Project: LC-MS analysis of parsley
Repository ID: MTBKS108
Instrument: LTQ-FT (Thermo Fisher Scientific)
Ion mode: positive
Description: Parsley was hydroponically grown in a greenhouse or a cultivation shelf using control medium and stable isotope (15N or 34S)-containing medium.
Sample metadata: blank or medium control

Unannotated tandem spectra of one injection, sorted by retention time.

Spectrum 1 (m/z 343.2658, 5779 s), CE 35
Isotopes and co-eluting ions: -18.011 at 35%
m/z	intensity [%]
211.149	2
255.109	7
325.210	100

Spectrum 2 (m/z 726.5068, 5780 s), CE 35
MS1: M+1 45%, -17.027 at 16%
m/z	intensity [%]
380.120	8
394.369	11
398.099	9
416.440	8
426.397	11
450.389	13
453.144	8
455.996	18
490.253	8
496.347	8
511.060	9
536.334	8
549.194	8
551.344	15
561.722	11
566.835	11
568.538	9
578.555	13
581.498	9
596.207	16
597.586	100
611.803	10
635.212	9
638.461	8
643.395	9
644.615	9
654.295	8
655.311	16
663.525	11
664.541	11
668.508	16
677.457	32
694.804	10
707.699	15
708.769	64
709.581	26

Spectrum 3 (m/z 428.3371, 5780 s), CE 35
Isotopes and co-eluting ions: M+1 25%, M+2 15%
m/z	intensity [%]
168.014	9
169.036	6
180.813	7
211.164	6
216.172	8
221.155	7
222.205	8
235.234	7
238.006	7
238.962	19
264.164	6
266.171	9
270.966	24
272.316	11
280.136	21
301.185	11
302.336	23
312.049	8
324.336	26
326.131	17
336.267	7
337.376	9
340.302	38
341.926	6
354.237	10
360.920	32
370.180	20
379.238	25
382.394	17
388.092	10
393.244	24
396.235	19
400.483	21
409.482	8
410.469	100
411.236	14

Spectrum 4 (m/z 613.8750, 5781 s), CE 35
m/z	intensity [%]
211.178	11
291.237	15
295.016	11
307.163	12
309.064	11
311.210	20
347.337	13
351.103	11
353.121	24
361.301	11
376.741	14
381.311	26
383.243	12
397.160	17
399.015	11
411.132	13
423.302	12
441.348	40
449.059	23
451.511	12
455.489	20
467.544	13
480.864	14
481.476	24
495.567	14
499.417	30
513.436	26
525.428	14
536.178	19
536.988	14
553.350	30
569.537	16
577.790	37
578.510	16
595.154	74
596.436	100

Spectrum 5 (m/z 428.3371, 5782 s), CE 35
m/z	intensity [%]
153.085	10
163.198	13
189.039	9
196.178	12
214.115	12
222.933	15
241.258	9
252.026	9
255.081	34
267.312	18
280.001	18
296.186	21
316.010	18
324.074	25
336.263	14
336.991	11
338.372	11
341.336	22
348.251	20
351.015	12
357.179	10
361.310	12
365.165	12
379.027	44
380.340	11
382.282	78
384.253	9
386.295	14
392.278	23
393.180	33
396.289	12
397.423	21
401.192	14
410.491	100
411.313	24
412.055	11

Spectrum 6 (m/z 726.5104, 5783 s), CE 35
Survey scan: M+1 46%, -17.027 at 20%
m/z	intensity [%]
267.276	22
284.347	8
321.282	14
324.055	9
363.309	8
390.127	9
399.132	7
424.167	8
434.038	14
436.458	9
446.373	10
449.143	10
450.742	18
477.384	19
482.299	8
494.346	8
535.327	7
540.383	7
582.744	9
585.044	8
588.278	8
595.253	10
597.381	100
612.542	7
614.485	18
638.457	9
641.385	9
659.741	8
666.575	10
668.549	11
677.438	12
681.356	10
695.307	27
698.377	19
708.319	56
709.145	56

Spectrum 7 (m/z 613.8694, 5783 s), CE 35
m/z	intensity [%]
265.187	13
279.341	19
292.026	12
293.099	11
297.151	14
307.078	25
323.122	12
327.289	14
335.358	11
353.350	16
365.396	20
366.447	19
367.256	21
375.367	13
383.176	20
397.217	12
411.249	23
414.245	13
425.364	23
441.395	11
455.210	10
483.235	26
524.270	16
525.335	36
539.469	53
546.371	10
551.428	11
553.508	53
555.424	36
556.404	13
569.706	26
578.420	12
581.363	15
590.874	13
595.489	100
596.551	18

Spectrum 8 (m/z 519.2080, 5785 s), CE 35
m/z	intensity [%]
271.008	5
305.339	2
371.223	100
372.402	14
431.370	5
445.229	4
456.187	2
459.358	7
461.472	10
475.226	4
500.410	3
501.479	16

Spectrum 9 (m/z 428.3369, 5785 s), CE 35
m/z	intensity [%]
123.071	9
150.044	12
153.061	7
182.812	8
185.192	8
196.978	11
254.024	8
255.211	29
260.180	15
263.203	12
271.198	7
296.129	20
302.132	6
310.234	14
312.226	14
316.161	9
324.157	26
325.709	7
328.150	11
336.896	28
341.183	10
344.060	12
354.262	9
361.947	6
366.351	10
368.313	25
371.411	6
379.221	27
388.062	8
391.461	9
393.182	19
396.671	34
397.277	30
400.345	16
410.142	100
411.189	41

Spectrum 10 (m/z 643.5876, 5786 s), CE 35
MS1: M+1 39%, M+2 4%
m/z	intensity [%]
251.061	7
256.282	8
294.962	9
311.340	7
324.160	12
338.170	7
341.193	7
356.992	6
364.417	7
389.200	8
397.778	20
421.377	6
449.213	11
471.899	11
495.810	16
500.191	6
503.237	14
513.991	16
528.284	7
556.744	8
566.789	8
569.256	17
573.648	10
583.604	16
584.821	9
585.685	27
586.458	11
591.201	16
600.497	6
601.406	17
608.452	19
609.116	25
610.127	17
617.293	7
626.546	100
627.491	34

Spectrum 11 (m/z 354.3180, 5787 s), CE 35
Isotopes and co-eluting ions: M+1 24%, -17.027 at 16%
m/z	intensity [%]
254.065	2
308.321	3
313.165	44
318.100	3
331.041	17
336.368	100
337.311	3

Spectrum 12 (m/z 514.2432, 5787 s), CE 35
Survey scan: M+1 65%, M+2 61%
m/z	intensity [%]
215.091	16
251.008	6
252.245	9
266.923	10
269.276	7
284.962	6
296.217	14
307.339	10
315.257	8
328.195	4
332.311	6
340.281	4
344.148	9
352.169	7
354.197	4
373.421	9
386.658	5
400.228	6
407.359	9
411.320	19
428.932	8
436.252	9
452.211	12
456.395	49
464.463	24
470.103	5
471.910	12
472.891	17
479.169	5
482.024	13
483.190	9
495.469	18
496.539	100
497.304	31
498.545	11
504.902	17

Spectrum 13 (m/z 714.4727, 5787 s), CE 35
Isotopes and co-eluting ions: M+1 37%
m/z	intensity [%]
207.975	31
353.092	28
355.165	28
363.406	15
395.239	20
420.990	16
435.218	22
441.786	17
448.895	17
455.458	16
459.261	17
469.360	25
476.161	17
479.077	26
494.201	28
512.200	43
520.479	26
552.329	23
578.422	34
598.117	16
625.615	16
626.688	16
648.952	17
653.158	33
655.565	52
656.550	41
657.271	19
660.915	19
670.517	34
678.606	75
679.410	20
685.430	25
695.374	50
696.448	100
697.484	60
698.605	78

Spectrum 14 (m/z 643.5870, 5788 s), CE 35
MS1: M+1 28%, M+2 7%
m/z	intensity [%]
180.869	6
223.130	7
225.175	8
239.232	6
272.757	6
295.230	7
323.384	7
333.288	11
338.791	7
353.412	8
359.334	13
365.215	16
391.351	10
398.077	8
412.307	10
453.476	9
457.861	7
459.246	19
496.466	10
521.308	6
527.104	16
543.831	14
557.313	10
567.396	25
569.119	12
573.456	10
579.140	7
584.360	24
586.433	9
595.240	14
598.141	11
600.537	7
602.973	6
609.022	10
626.126	96
627.349	100

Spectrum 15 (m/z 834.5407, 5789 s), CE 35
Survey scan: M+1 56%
m/z	intensity [%]
261.171	7
313.325	50
317.327	4
335.372	40
351.339	5
353.318	5
377.431	3
427.165	4
461.376	4
465.227	12
487.234	8
503.053	4
539.307	35
543.205	4
561.321	44
563.646	5
573.503	90
575.476	4
579.386	6
590.813	17
591.432	61
608.224	6
618.387	5
633.302	4
657.439	5
688.399	4
744.726	4
745.401	21
757.266	8
774.367	8
781.455	29
788.210	4
799.470	34
815.944	11
816.713	21
817.388	100

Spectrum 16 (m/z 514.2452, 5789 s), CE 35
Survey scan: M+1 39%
m/z	intensity [%]
214.895	4
251.190	4
256.168	4
266.285	8
293.342	4
311.348	7
315.066	10
330.158	6
342.423	6
346.088	5
350.319	3
359.202	4
370.318	12
380.261	3
382.358	10
396.471	3
401.105	7
409.106	4
410.272	4
420.399	4
425.349	3
426.484	11
441.343	7
447.434	3
456.438	3
463.124	4
464.225	5
465.383	4
467.790	11
468.414	11
478.485	6
479.423	8
483.411	4
495.533	7
496.951	100
505.148	4

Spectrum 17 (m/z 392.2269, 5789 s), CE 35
m/z	intensity [%]
114.891	9
127.126	9
131.048	10
143.175	14
157.133	4
167.209	4
191.140	12
192.966	9
197.123	12
209.824	5
215.229	10
236.839	4
239.849	8
262.030	15
266.955	5
280.275	7
299.957	4
300.775	9
304.203	11
316.184	6
319.315	8
321.231	7
325.005	24
330.320	16
332.359	47
334.118	28
336.311	7
342.974	6
346.184	8
347.866	9
350.305	17
350.957	10
357.150	48
360.990	41
374.102	100
375.139	40

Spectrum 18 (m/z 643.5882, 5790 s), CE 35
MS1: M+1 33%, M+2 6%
m/z	intensity [%]
217.849	9
278.108	14
309.351	8
313.306	8
331.118	14
350.061	11
365.269	11
371.213	15
372.915	10
393.684	11
394.391	10
412.352	9
424.892	10
440.698	9
452.206	7
453.187	14
465.374	8
485.130	14
495.346	9
512.029	8
517.582	9
545.402	14
556.384	12
557.480	10
573.379	15
577.298	11
584.811	10
591.499	13
595.025	18
602.921	18
608.334	17
609.088	77
614.386	9
625.861	9
626.655	100
627.478	27

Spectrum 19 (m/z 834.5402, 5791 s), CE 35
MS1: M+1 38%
m/z	intensity [%]
277.918	4
279.290	5
313.348	61
326.138	4
330.257	9
335.300	32
353.432	6
357.091	4
369.427	8
387.375	10
491.037	4
505.114	5
507.266	9
526.391	6
539.345	56
558.979	6
561.482	36
573.422	71
587.103	5
591.102	79
615.840	6
627.428	4
633.401	4
732.630	4
742.497	3
743.458	10
745.490	13
763.262	16
772.759	4
774.532	7
781.255	23
781.862	5
789.691	4
799.400	39
816.302	20
817.324	100

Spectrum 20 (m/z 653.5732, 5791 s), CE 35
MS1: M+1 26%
m/z	intensity [%]
201.106	9
214.975	7
299.215	7
317.368	7
323.301	9
341.352	15
349.121	6
356.929	5
369.354	6
373.205	10
379.338	7
383.342	41
389.237	8
401.171	14
405.396	6
407.043	9
421.448	9
439.244	7
447.319	6
471.340	7
479.378	5
491.335	6
521.394	7
535.473	9
549.462	10
551.465	6
577.448	5
579.561	13
589.361	8
591.366	8
593.300	10
599.552	7
617.394	8
623.203	8
635.467	100
636.399	6

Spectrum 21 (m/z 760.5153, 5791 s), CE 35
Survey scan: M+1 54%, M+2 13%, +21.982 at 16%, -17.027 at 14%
m/z	intensity [%]
296.034	20
319.196	21
325.156	54
337.656	33
341.005	39
385.142	21
423.359	56
430.882	22
443.174	19
445.218	28
464.311	19
473.556	24
485.322	18
509.223	23
514.259	17
515.172	35
548.402	35
555.612	19
577.343	18
586.659	49
630.337	53
646.336	21
648.370	21
654.701	26
657.593	18
659.539	29
670.206	20
671.257	19
686.648	22
699.827	43
700.753	26
716.948	61
725.530	26
730.303	34
741.891	73
742.839	100

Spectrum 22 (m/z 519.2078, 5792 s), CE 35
m/z	intensity [%]
195.045	3
222.093	3
254.972	2
289.294	4
323.786	2
371.212	100
372.250	11
391.435	2
403.388	2
419.241	4
431.302	8
443.499	3
445.493	7
457.456	3
459.259	10
461.439	22
471.526	3
475.324	9
487.714	4
489.357	4
500.829	6
501.484	20

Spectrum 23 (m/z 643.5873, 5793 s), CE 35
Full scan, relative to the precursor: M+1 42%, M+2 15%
m/z	intensity [%]
237.156	14
238.982	14
258.276	26
267.221	27
293.216	13
297.202	21
325.286	17
327.166	20
335.380	19
359.397	22
369.065	13
384.883	17
397.317	14
413.200	19
437.378	21
445.478	15
455.311	14
459.326	16
495.245	13
511.244	14
530.575	25
539.400	20
555.422	37
569.342	22
572.628	12
576.121	13
581.233	20
582.346	15
583.653	26
585.271	25
597.323	41
607.642	28
608.403	16
613.226	18
625.469	100
626.627	23

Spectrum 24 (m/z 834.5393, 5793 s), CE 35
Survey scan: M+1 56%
m/z	intensity [%]
243.155	3
261.054	4
282.346	2
299.294	4
313.365	27
327.303	4
331.137	4
335.353	37
337.893	3
353.253	7
431.512	2
465.720	3
473.549	3
489.049	6
504.385	2
539.401	18
543.429	3
560.374	6
561.229	23
573.521	71
574.333	3
590.823	13
591.471	53
627.570	3
689.478	3
725.249	3
762.928	4
763.605	3
772.411	3
774.593	17
776.469	9
781.482	14
785.571	3
799.428	22
816.517	23
817.308	100

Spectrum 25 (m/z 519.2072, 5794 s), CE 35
m/z	intensity [%]
179.094	4
209.103	2
255.029	3
267.171	6
270.992	2
289.032	3
309.377	2
333.126	3
353.304	2
371.189	100
372.207	16
377.351	3
387.190	3
391.348	2
403.071	2
405.494	5
417.275	2
430.194	2
431.289	8
445.233	3
457.562	5
459.268	12
461.456	11
473.318	5
475.500	4
500.458	2
501.514	20

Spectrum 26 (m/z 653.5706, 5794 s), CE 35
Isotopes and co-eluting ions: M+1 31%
m/z	intensity [%]
215.978	6
261.185	6
309.277	5
327.276	6
335.415	6
349.420	6
350.750	8
355.125	5
363.180	8
369.316	10
371.376	7
381.198	7
383.328	37
389.477	8
393.280	5
401.195	15
403.256	9
405.421	10
419.102	8
423.363	11
435.384	5
463.332	13
465.259	9
477.464	5
495.190	10
505.022	8
523.285	9
559.729	7
563.331	6
565.558	12
579.332	13
593.520	20
607.607	7
618.049	6
635.530	100
636.531	16

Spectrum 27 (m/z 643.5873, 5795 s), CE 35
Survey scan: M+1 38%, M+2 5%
m/z	intensity [%]
211.088	9
251.122	6
269.303	8
275.025	11
307.078	8
339.362	16
351.081	10
363.435	24
371.260	7
375.307	10
380.976	9
389.411	6
410.983	19
427.244	12
437.860	7
441.373	8
455.196	10
479.209	14
485.264	10
494.820	9
497.409	11
511.074	8
512.160	6
543.479	16
555.334	18
561.569	8
569.403	17
580.611	9
581.461	11
583.317	24
585.216	9
607.273	19
608.497	8
623.107	8
625.530	100
626.409	14

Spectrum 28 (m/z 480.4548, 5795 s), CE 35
m/z	intensity [%]
211.162	13
238.091	9
250.914	8
254.219	8
256.182	5
278.282	5
279.297	10
299.372	8
305.222	7
306.297	5
307.093	8
320.278	7
323.257	6
331.266	7
363.026	6
378.920	4
381.240	5
388.399	9
389.847	8
393.733	7
407.287	9
409.203	14
412.754	9
419.476	16
420.239	25
422.052	59
423.273	14
433.816	10
435.468	9
442.303	14
444.761	14
445.522	8
449.306	9
462.371	100
463.345	31
471.067	9

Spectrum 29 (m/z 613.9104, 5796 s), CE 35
m/z	intensity [%]
205.128	23
235.114	54
255.269	21
279.231	32
309.236	44
312.967	22
315.187	45
325.347	56
335.290	23
341.415	23
351.237	33
352.374	22
365.292	47
367.204	37
407.172	48
423.288	23
425.099	61
441.206	35
481.546	36
491.146	31
502.545	30
513.490	23
525.588	26
552.902	36
553.671	33
555.574	39
559.913	22
567.301	29
567.931	24
577.384	55
578.478	81
582.201	24
595.056	100
595.870	85
596.653	58
597.399	23

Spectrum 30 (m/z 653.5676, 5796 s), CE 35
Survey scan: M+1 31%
m/z	intensity [%]
215.082	16
318.856	7
323.075	9
327.159	6
333.151	6
343.261	8
351.320	6
383.325	17
389.110	12
391.264	10
406.896	8
421.360	8
423.334	8
425.419	6
433.318	6
445.202	6
451.282	7
457.677	7
463.323	6
465.161	13
505.287	9
507.142	6
509.614	9
523.442	25
537.482	6
549.416	9
565.416	16
593.355	12
595.525	16
599.658	10
609.584	6
617.286	15
619.495	6
621.353	6
625.486	7
635.391	100

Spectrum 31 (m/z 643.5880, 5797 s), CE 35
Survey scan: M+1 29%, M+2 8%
m/z	intensity [%]
207.089	19
210.020	22
251.184	40
311.218	15
313.195	24
337.093	24
353.167	23
356.244	29
357.163	15
396.451	19
407.286	15
421.882	14
440.796	14
456.282	22
469.397	18
471.205	13
485.520	14
495.299	17
497.285	24
499.523	14
509.240	13
513.130	29
529.017	23
537.338	15
539.649	17
559.260	18
569.401	39
581.500	21
583.459	25
585.665	57
599.603	31
601.793	15
608.044	36
612.897	38
625.488	100
626.319	41

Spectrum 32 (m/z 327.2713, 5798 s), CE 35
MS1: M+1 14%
m/z	intensity [%]
95.039	3
96.999	3
124.890	3
136.969	6
145.040	9
164.905	3
174.927	4
181.125	7
183.076	8
184.951	3
193.218	2
196.988	15
213.020	3
228.113	2
239.234	4
241.244	2
249.231	6
250.838	12
252.924	18
255.063	27
273.063	3
279.267	3
282.334	2
283.251	8
293.249	5
297.172	6
309.244	5
311.146	100
312.034	3

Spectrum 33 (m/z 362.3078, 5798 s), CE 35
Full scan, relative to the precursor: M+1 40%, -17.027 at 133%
m/z	intensity [%]
114.839	4
124.981	14
132.856	5
135.967	6
148.097	8
155.129	2
168.942	5
191.201	10
197.122	5
212.803	8
224.844	7
229.102	8
240.983	7
251.130	8
255.116	8
258.007	8
262.277	5
271.978	11
281.190	5
286.281	7
288.112	9
291.174	14
305.135	9
313.051	4
316.077	23
317.023	11
318.302	4
326.374	19
327.163	16
331.413	10
335.184	10
344.256	100
345.159	56
353.275	3

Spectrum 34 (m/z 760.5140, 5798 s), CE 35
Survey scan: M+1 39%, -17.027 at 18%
m/z	intensity [%]
282.052	13
286.968	10
293.110	11
310.079	11
311.337	16
387.430	17
411.198	10
425.252	14
429.107	16
438.221	10
448.357	10
459.491	13
482.120	28
496.151	11
498.267	11
508.854	15
521.368	12
545.390	16
554.484	14
571.470	14
572.387	18
590.539	11
602.652	13
612.438	17
656.810	10
659.635	22
674.662	18
688.833	33
697.625	11
699.733	25
700.829	39
702.884	18
709.968	11
741.674	20
742.617	100
743.370	19

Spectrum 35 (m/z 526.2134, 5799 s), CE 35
m/z	intensity [%]
179.175	15
191.233	25
251.120	13
269.055	15
283.258	21
291.045	23
319.034	18
321.244	23
324.140	31
325.292	25
335.402	18
350.186	81
351.358	23
352.194	20
353.376	52
354.427	12
361.011	23
363.444	20
377.302	16
381.200	30
382.092	28
393.287	26
395.432	15
451.357	43
453.331	34
463.987	21
465.241	79
466.137	65
467.399	17
468.511	15
481.782	25
494.242	32
495.408	48
507.197	100
508.179	62
509.111	14

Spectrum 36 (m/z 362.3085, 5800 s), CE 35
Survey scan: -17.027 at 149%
m/z	intensity [%]
112.904	7
121.158	16
128.946	12
149.855	10
151.177	13
159.115	17
167.076	51
173.014	17
197.143	14
205.134	19
230.281	10
232.077	51
238.743	12
246.026	13
247.104	17
257.206	27
259.755	9
264.002	7
283.176	10
295.058	8
319.148	40
320.326	13
325.980	17
327.023	63
335.327	6
344.147	100
345.091	87
347.291	24

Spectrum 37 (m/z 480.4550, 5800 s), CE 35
m/z	intensity [%]
191.011	5
219.227	7
225.281	5
239.066	9
251.220	12
270.882	8
276.192	8
292.066	14
296.156	14
298.353	5
319.296	12
323.160	7
349.186	8
365.223	6
367.300	6
378.328	11
389.381	12
392.677	21
393.429	9
404.292	20
406.452	8
416.194	7
417.401	7
419.382	17
420.365	29
422.369	14
423.350	34
424.335	14
434.351	9
435.656	14
438.344	6
439.943	9
444.224	6
452.136	7
462.290	100
463.227	32

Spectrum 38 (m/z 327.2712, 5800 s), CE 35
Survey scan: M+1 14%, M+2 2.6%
m/z	intensity [%]
129.159	2
144.122	4
214.078	2
228.172	4
249.165	4
250.275	5
268.101	2
281.743	2
292.286	4
310.209	100

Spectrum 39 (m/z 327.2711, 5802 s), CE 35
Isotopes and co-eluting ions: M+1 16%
m/z	intensity [%]
111.935	2
136.887	9
137.951	6
142.882	2
165.208	2
175.004	3
181.023	8
182.927	9
197.033	10
201.183	3
228.931	2
243.068	3
251.046	11
252.933	7
255.091	28
273.120	2
283.325	4
285.294	3
293.191	10
297.325	15
311.190	100
312.256	6

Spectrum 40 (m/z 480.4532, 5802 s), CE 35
m/z	intensity [%]
166.049	9
207.115	12
223.122	8
227.219	7
255.822	13
263.235	8
277.262	10
294.861	13
309.202	7
323.270	11
333.276	11
334.296	19
336.178	8
350.159	22
353.034	9
354.296	13
365.135	19
367.144	7
370.993	16
373.986	8
375.311	9
377.394	14
379.468	13
392.274	18
393.264	22
402.928	7
418.478	33
420.342	47
421.286	16
422.880	29
435.049	13
437.006	20
444.767	23
445.478	12
462.294	100
463.272	85
